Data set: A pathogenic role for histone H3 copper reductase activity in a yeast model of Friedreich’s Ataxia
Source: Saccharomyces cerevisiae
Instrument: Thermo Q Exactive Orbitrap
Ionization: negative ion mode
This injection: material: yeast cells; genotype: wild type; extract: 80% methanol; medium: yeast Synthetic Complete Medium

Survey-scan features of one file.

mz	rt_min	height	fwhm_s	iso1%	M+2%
182.8969	12.83	3.7e4	25	-	-
275.0167	12.83	3.6e4	115	-	-
173.0078	12.83	3.6e4	72	-	-
338.9878	12.83	3.4e4	122	-	-
182.9288	12.83	3.0e4	36	-	-
391.1788	12.83	2.9e4	29	-	-
88.0025	12.83	2.7e4	204	-	-
157.0857	12.83	2.7e4	198	-	-
221.0591	12.83	2.6e4	59	-	-
128.0388	12.83	2.5e4	195	-	-
565.1509	12.83	2.3e4	22	-	-
128.0289	12.83	2.3e4	195	-	-
489.1559	12.83	1.8e4	13	-	-
676.2794	12.83	1.7e4	22	-	-
259.0217	12.83	1.6e4	89	-	-
293.0625	12.88	1.3e5	55	-	-
111.0073	12.88	1.3e5	71	-	-
140.0702	12.88	4.5e4	162	-	-
341.1908	12.88	4.2e4	42	-	-
191.0096	12.88	4.0e4	59	-	-
609.1272	12.88	3.5e4	16	-	-
85.0029	12.88	3.3e4	204	-	-
391.0391	12.88	3.0e4	59	-	-
502.1698	12.88	2.7e4	49	-	-
304.0599	12.88	2.6e4	51	-	-
362.1471	12.88	2.4e4	69	-	-
272.0883	12.88	2.2e4	45	-	-
174.0395	12.88	2.1e4	195	-	-
578.1631	12.88	2.0e4	39	-	-
99.0185	12.88	2.0e4	198	-	-
315.0442	12.88	2.0e4	93	-	-
357.0434	12.88	1.9e4	36	-	-
266.0888	12.88	1.7e4	178	-	-
321.0854	12.93	3.8e4	55	-	-
173.0441	12.93	3.6e4	52	-	-
373.0650	12.93	3.2e4	55	-	-
105.9345	12.93	2.7e4	128	-	-
141.0179	12.93	2.3e4	201	-	-
217.0150	12.98	1.6e5	77	-	-
182.9697	12.98	3.8e4	201	-	-
191.0275	12.98	3.7e4	59	-	-
140.9749	12.98	2.8e4	62	-	-
191.0259	12.98	2.7e4	52	-	-
252.0505	13.03	4.1e5	13	13	-
104.9986	13.03	4.9e4	145	-	-
294.9925	13.03	4.7e4	119	-	-
191.0475	13.03	3.1e4	48	-	-
190.9904	13.03	2.8e4	49	-	-
218.9922	13.03	2.7e4	46	-	-
279.0678	13.03	2.1e4	185	-	-
182.9738	13.03	1.8e4	185	-	-
194.9452	13.09	1.0e5	119	-	-
286.9675	13.09	1.9e4	69	-	-
216.0187	13.14	3.7e4	75	-	-
105.0178	13.14	2.6e4	106	-	-
162.8920	13.14	2.0e4	191	-	-
128.0176	13.14	1.9e4	96	-	-
160.9341	13.20	6.5e4	85	-	-
200.9421	13.20	6.2e4	106	-	-
404.0525	13.20	6.1e4	126	-	-
265.0564	13.20	3.2e4	130	-	-
217.9960	13.20	2.0e4	43	-	-
128.0529	13.26	2.4e4	33	-	-
252.0383	13.26	2.1e4	99	-	-
137.9897	13.26	2.0e4	128	-	-
190.9480	13.26	1.7e4	43	-	-
406.0007	13.31	3.2e4	106	-	-
208.9896	13.31	2.7e4	55	-	-
244.9496	13.31	2.3e4	73	-	-
130.9950	13.31	1.8e4	57	-	-
164.9826	13.37	1.4e5	86	-	-
329.2046	13.37	4.6e4	50	-	-
241.9642	13.37	1.8e4	93	-	-
196.9749	13.42	1.0e5	16	-	-
114.9324	13.42	5.1e4	58	-	-
166.9717	13.42	2.9e4	69	-	-
112.9358	13.48	8.3e5	16	-	-
163.9862	13.48	6.7e4	90	-	-
128.9129	13.48	2.0e4	117	-	-
199.9458	13.48	1.7e4	90	-	-
117.0350	13.53	7.0e4	210	-	-
242.9605	13.53	3.2e4	93	-	-
182.9915	13.53	2.7e4	87	-	-
145.1437	13.53	2.0e4	60	-	-
207.9934	13.53	1.9e4	63	-	-
278.9198	13.64	2.6e4	110	-	-
116.0385	13.64	1.7e4	179	-	-
176.9347	13.70	3.7e4	133	-	-
136.9899	13.70	2.0e4	195	-	-
276.9310	13.75	2.7e4	124	-	-
260.9094	13.75	1.8e4	103	-	-
517.1626	13.75	1.7e4	111	-	-
258.9203	13.81	2.0e4	130	-	-
308.0568	13.86	1.2e5	137	-	-
128.0531	13.86	2.4e4	54	-	-
183.0270	13.92	2.8e4	30	-	-
426.0342	13.92	2.8e4	151	-	-
214.1298	13.98	1.4e5	20	9	-
198.9531	13.98	9.5e4	133	-	-
139.0056	13.98	7.7e4	198	-	-
197.9567	13.98	2.9e4	117	-	-
237.0906	14.09	7.5e4	207	-	-
152.9256	14.09	2.3e4	127	-	-
328.0453	14.15	1.6e4	107	-	-
200.9851	14.20	2.8e4	130	-	-
260.8729	14.26	1.8e5	13	-	-
118.9408	14.26	1.3e5	13	-	-
158.9239	14.26	8.3e4	17	-	-
196.8936	14.26	8.2e4	87	-	-
358.8495	14.26	4.8e4	13	-	-
216.8527	14.26	3.3e4	101	-	-
282.8549	14.26	2.8e4	13	-	-
174.9456	14.32	4.4e4	133	-	-
220.9352	14.37	3.3e4	142	-	-
134.9597	14.37	2.4e4	189	-	-
318.8570	14.43	6.7e4	13	-	-
143.9142	14.43	4.0e4	185	-	-
136.9482	14.43	3.1e4	114	-	-
79.9555	14.43	1.8e4	198	-	-
216.9273	14.49	5.0e4	137	-	-
176.9408	14.49	2.7e4	119	-	-
298.9127	14.54	1.7e4	115	-	-
156.9474	14.60	1.8e4	118	-	-
172.9690	14.65	5.5e4	129	-	-
183.0289	14.65	3.0e4	40	-	-
238.8693	14.65	2.5e4	109	-	-
134.8932	14.65	1.9e4	162	-	-
167.0563	14.70	8.5e4	204	-	-
253.0856	14.70	6.9e4	204	-	-
196.9020	14.70	3.2e4	99	-	-
316.8891	14.70	2.7e4	111	-	-
237.8702	14.70	2.6e4	109	-	-
239.8705	14.70	1.8e4	106	-	-
117.9272	14.76	1.9e5	162	9	-
195.9046	14.76	1.2e5	99	8	-
90.9699	14.76	1.1e5	189	-	-
114.9327	14.76	7.7e4	136	-	-
168.0488	14.76	7.4e4	210	-	-
118.9501	14.76	6.7e4	159	-	-
118.9254	14.76	4.7e4	162	-	-
192.9103	14.76	4.2e4	106	-	-
135.9437	14.76	3.0e4	198	-	-
234.8712	14.76	2.6e4	88	-	-
268.0704	14.76	2.1e4	102	-	-
273.8825	14.76	1.8e4	58	-	-
242.8720	14.76	1.6e4	95	-	-
194.9047	14.82	8.9e5	96	-	-
272.8826	14.82	6.7e4	58	-	-
250.9469	14.82	3.9e4	82	-	-
128.0176	14.82	1.8e4	68	-	-
240.8699	14.88	3.9e4	113	-	-
74.9923	14.88	3.2e4	198	-	-
136.9607	14.94	6.8e4	146	-	-
286.0125	14.94	4.2e4	112	-	-
178.9020	14.94	3.3e4	162	-	-
99.9702	14.94	2.4e4	185	-	-
192.9184	14.94	2.1e4	116	-	-
83.9927	14.94	1.9e4	188	-	-
328.0575	14.99	1.1e5	175	-	-
206.0456	14.99	9.0e4	106	-	-
307.9944	14.99	2.6e4	75	-	-
182.9971	14.99	2.4e4	51	-	-
128.0525	14.99	2.0e4	89	-	-
250.0359	15.05	7.5e4	99	-	-
350.0394	15.16	5.6e4	72	-	-
176.0428	15.16	3.3e4	152	-	-
260.8916	15.16	2.6e4	59	-	-
180.9509	15.16	2.6e4	159	-	-
235.0779	15.22	2.8e4	85	-	-
231.0411	15.22	1.7e4	79	-	-
183.9382	15.22	1.6e4	79	-	-
167.9430	15.28	4.5e4	69	-	-
290.0285	15.34	5.3e4	59	-	-
301.0498	15.34	2.3e4	52	-	-
224.9148	15.40	1.2e5	52	-	-
158.9427	15.40	1.0e5	69	-	-
156.9417	15.40	7.1e4	86	-	-
180.9566	15.40	4.8e4	55	-	-
185.0891	15.40	2.3e4	185	-	-
172.9566	15.45	1.0e5	69	-	-
140.9641	15.45	4.7e4	99	-	-
372.0214	15.45	2.8e4	52	-	-
254.9184	15.45	2.1e4	75	-	-
234.9440	15.45	1.8e4	52	-	-
165.9420	15.51	1.8e4	89	-	-
264.9077	15.57	6.0e4	49	-	-
222.9140	15.57	5.3e4	59	-	-
215.0461	15.57	5.1e4	96	-	-
183.0293	15.57	2.9e4	31	-	-
94.9916	15.62	2.1e5	133	-	-
312.0104	15.62	5.9e4	52	-	-
246.9291	15.62	4.2e4	49	-	-
134.9841	15.62	3.8e4	69	-	-
194.9511	15.62	3.6e4	72	-	-
189.9573	15.62	2.7e4	55	-	-
328.8782	15.62	2.5e4	45	-	-
272.0181	15.62	2.4e4	48	-	-
262.9072	15.62	2.4e4	45	-	-
312.9011	15.62	1.7e4	42	-	-
228.9309	15.68	3.7e5	42	-	-
122.9661	15.68	2.9e5	59	-	-
184.9661	15.68	2.8e5	62	-	-
188.9381	15.68	2.7e5	49	-	-
206.9487	15.68	1.8e5	49	-	-
162.9591	15.68	1.4e5	42	-	-
171.9591	15.68	1.3e5	49	-	-
400.8668	15.68	7.2e4	28	-	-
200.9563	15.68	5.0e4	49	-	-
277.9240	15.68	4.7e4	38	-	-
272.9211	15.68	4.2e4	38	-	-
377.9820	15.68	3.9e4	45	-	-
182.9563	15.68	3.7e4	143	-	-
237.9313	15.68	3.7e4	42	-	-
266.9284	15.68	3.4e4	38	-	-
187.9541	15.68	3.2e4	42	-	-
253.9264	15.68	2.6e4	38	-	-
165.9720	15.68	2.0e4	55	-	-
321.0106	15.68	1.9e4	42	-	-
116.9133	15.68	1.6e4	143	-	-
231.9142	15.68	1.6e4	55	-	-
294.9028	15.74	1.3e5	35	-	-
334.8953	15.74	1.1e5	31	-	-
166.9560	15.74	8.0e4	59	-	-
312.9135	15.74	7.0e4	35	-	-
120.9709	15.74	5.8e4	123	-	-
182.9361	15.74	4.8e4	48	-	-
128.0183	15.74	2.2e4	42	-	-
182.8988	15.74	1.7e4	17	-	-
244.9050	15.80	3.0e5	14	-	-
310.8768	15.80	1.9e5	11	-	-
350.8691	15.80	1.1e5	11	-	-
288.8949	15.80	6.3e4	11	-	-
293.8981	15.80	4.3e4	11	-	-
174.9167	15.80	2.2e4	17	-	-
100.9730	15.80	2.1e4	31	-	-
72.9683	15.86	1.2e6	14	-	-
281.1070	15.86	1.4e5	21	-	-
187.9331	15.86	7.2e4	17	-	-
81.9896	15.86	3.0e4	14	-	-
96.9760	15.86	2.8e4	126	-	-
125.9795	15.86	2.5e4	14	-	-
204.9121	15.91	5.6e5	20	-	-
144.9740	15.91	5.6e5	20	-	-
260.8790	15.91	3.8e5	17	-	-
304.8687	15.91	1.3e5	14	-	-
156.9506	15.97	9.4e5	15	-	-
282.8868	15.97	5.7e5	18	-	-
203.9071	15.97	4.6e5	18	-	-
301.8475	15.97	2.9e5	15	-	-
140.9381	15.97	2.7e5	10	-	-
163.9353	15.97	1.6e5	10	-	-
420.7988	16.02	1.2e6	18	-	-
496.7102	16.02	9.4e5	18	-	-
458.7544	16.02	9.2e5	18	-	-
116.9714	16.02	8.8e5	15	-	-
222.8842	16.02	8.3e5	18	-	-
414.7646	16.02	8.1e5	15	-	-
285.8532	16.02	7.9e5	18	-	-
520.7543	16.02	6.5e5	18	-	-
360.7963	16.02	5.4e5	15	-	-
278.8509	16.02	5.1e5	18	-	-
322.8404	16.02	4.9e5	15	-	-
116.9401	16.02	3.9e5	34	-	-
416.7626	16.02	3.7e5	15	-	-
238.8971	16.02	3.6e5	21	-	-
620.7108	16.02	2.9e5	15	-	-
422.7966	16.02	2.5e5	28	-	-
382.8426	16.02	2.4e5	21	-	-
385.8093	16.02	2.3e5	18	-	-
460.7526	16.02	2.3e5	15	-	-
423.7646	16.02	1.9e5	12	-	-
598.6644	16.02	1.8e5	18	-	-
522.7526	16.02	1.8e5	12	-	-
74.9664	16.07	1.2e6	41	-	-
506.7272	16.07	1.2e6	24	42	-
98.9471	16.07	8.6e5	12	-	-
242.8941	16.07	8.3e5	31	-	-
354.8270	16.07	8.0e5	24	-	-
394.7805	16.07	8.0e5	24	-	-
174.9228	16.07	7.8e5	31	-	-
236.8188	16.07	7.8e5	31	-	-
798.6414	16.07	6.8e5	24	-	-
236.8505	16.07	6.6e5	24	-	-
236.8981	16.07	6.4e5	12	-	-
640.6811	16.07	6.4e5	24	-	-
160.9700	16.07	5.2e5	24	-	-
700.6831	16.07	5.2e5	24	-	-
586.7065	16.07	5.1e5	28	-	-
596.6647	16.07	4.9e5	18	-	-
898.5980	16.07	4.6e5	21	-	-
664.6171	16.07	4.4e5	15	-	-
160.9550	16.07	4.0e5	31	-	-
479.7779	16.07	4.0e5	24	-	-
119.0002	16.07	3.5e5	37	-	-
320.8215	16.07	3.4e5	27	-	-
498.7084	16.07	3.4e5	21	-	-
198.9325	16.07	3.4e5	27	-	-
634.6209	16.07	3.2e5	18	-	-
196.9248	16.07	3.1e5	37	-	-
198.8962	16.07	3.1e5	34	-	-
181.9075	16.07	3.1e5	31	-	-
236.8441	16.07	3.0e5	27	-	-
567.6966	16.07	3.0e5	12	-	-
402.8125	16.07	3.0e5	27	-	-
516.7198	16.07	3.0e5	12	-	-
938.5518	16.07	3.0e5	15	-	-
806.5961	16.07	2.8e5	21	-	-
507.2110	16.07	2.7e5	18	-	-
356.8249	16.07	2.6e5	21	-	-
238.8756	16.07	2.5e5	27	-	-
840.5933	16.07	2.5e5	18	-	-
796.5757	16.07	2.5e5	18	-	-
154.9349	16.07	2.5e5	31	-	-
734.5768	16.07	2.3e5	18	-	-
282.8658	16.07	2.3e5	27	-	-
154.9074	16.07	2.2e5	31	-	-
200.9197	16.07	2.2e5	27	-	-
755.6178	16.07	2.0e5	15	-	-
872.4904	16.07	1.9e5	15	-	-
214.9354	16.07	1.8e5	27	-	-
258.8671	16.07	1.7e5	27	-	-
139.9920	16.07	1.5e5	37	-	-
216.9489	16.07	1.3e5	24	-	-
625.6615	16.11	1.4e6	18	55	19
439.7389	16.11	1.4e6	21	-	-
556.7053	16.11	1.3e6	21	38	36
750.5520	16.11	1.3e6	21	12	81
263.8714	16.11	1.3e6	27	-	-
125.9584	16.11	1.2e6	21	-	-
197.9201	16.11	1.2e6	21	-	-
624.6622	16.11	1.2e6	21	-	-
340.8120	16.11	1.2e6	27	23	-
555.7066	16.11	1.2e6	21	-	-
652.5933	16.11	1.2e6	21	-	-
644.6393	16.11	1.0e6	21	51	25
643.6404	16.11	1.0e6	21	-	-
517.7339	16.11	9.9e5	24	-	-
455.7336	16.11	9.7e5	24	-	-
359.7914	16.11	9.6e5	27	-	-
501.7392	16.11	9.6e5	21	-	-
373.7882	16.11	9.5e5	21	-	-
463.7831	16.11	9.3e5	24	-	-
888.4641	16.11	9.2e5	21	-	-
539.6952	16.11	9.1e5	18	-	-
593.6634	16.11	8.8e5	21	-	-
478.7242	16.11	8.4e5	24	-	-
540.7247	16.11	8.2e5	24	-	-
890.4627	16.11	8.0e5	18	-	-
605.6843	16.11	8.0e5	24	-	-
379.8221	16.11	7.7e5	24	-	-
601.6952	16.11	7.7e5	21	-	-
874.5530	16.11	7.6e5	24	42	89
656.6617	16.11	7.4e5	21	56	55
215.9306	16.11	7.1e5	18	-	-
366.7936	16.11	7.0e5	18	-	-
568.6490	16.11	7.0e5	24	-	-
419.7761	16.11	6.9e5	24	36	-
516.6799	16.11	6.9e5	24	-	-
134.9687	16.11	6.9e5	34	-	-
912.5092	16.11	6.8e5	18	42	74
788.5072	16.11	6.8e5	18	-	-
617.6903	16.11	6.6e5	18	-	-
365.8252	16.11	6.5e5	24	-	-
456.7499	16.11	6.5e5	21	37	-
310.8376	16.11	6.3e5	27	-	-
639.6511	16.11	6.0e5	21	-	-
663.6166	16.11	5.9e5	15	-	-
182.9091	16.11	5.9e5	31	-	-
441.7368	16.11	5.8e5	21	-	-
81.9685	16.11	5.8e5	21	-	-
790.5055	16.11	5.7e5	24	-	-
319.8197	16.11	5.7e5	24	-	-
616.6361	16.11	5.7e5	21	-	-
457.7318	16.11	5.6e5	21	-	-
744.5962	16.11	5.4e5	15	69	-
595.6619	16.11	5.4e5	12	-	-
724.6185	16.11	5.3e5	18	-	-
578.6807	16.11	5.3e5	24	-	-
655.6662	16.11	5.3e5	18	-	-
716.5934	16.11	5.2e5	21	-	-
138.9900	16.11	5.0e5	24	-	-
235.8762	16.11	4.9e5	27	-	-
221.8794	16.11	4.8e5	24	-	-
495.7047	16.11	4.7e5	21	-	-
743.5970	16.11	4.6e5	15	-	-
434.7343	16.11	4.5e5	24	-	-
587.7060	16.11	4.5e5	21	44	-
519.7314	16.11	4.4e5	21	44	-
544.6828	16.11	4.4e5	18	57	-
950.4652	16.11	4.3e5	18	-	-
926.4204	16.11	4.3e5	18	-	-
706.6401	16.11	4.2e5	18	68	-
603.6935	16.11	4.2e5	21	-	-
641.6490	16.11	4.2e5	18	-	-
825.5741	16.11	4.2e5	18	61	-
570.6476	16.11	4.1e5	18	-	-
756.6178	16.11	4.1e5	18	-	-
754.5491	16.11	4.1e5	21	-	-
577.6511	16.11	4.0e5	21	-	-
705.6406	16.11	4.0e5	18	-	-
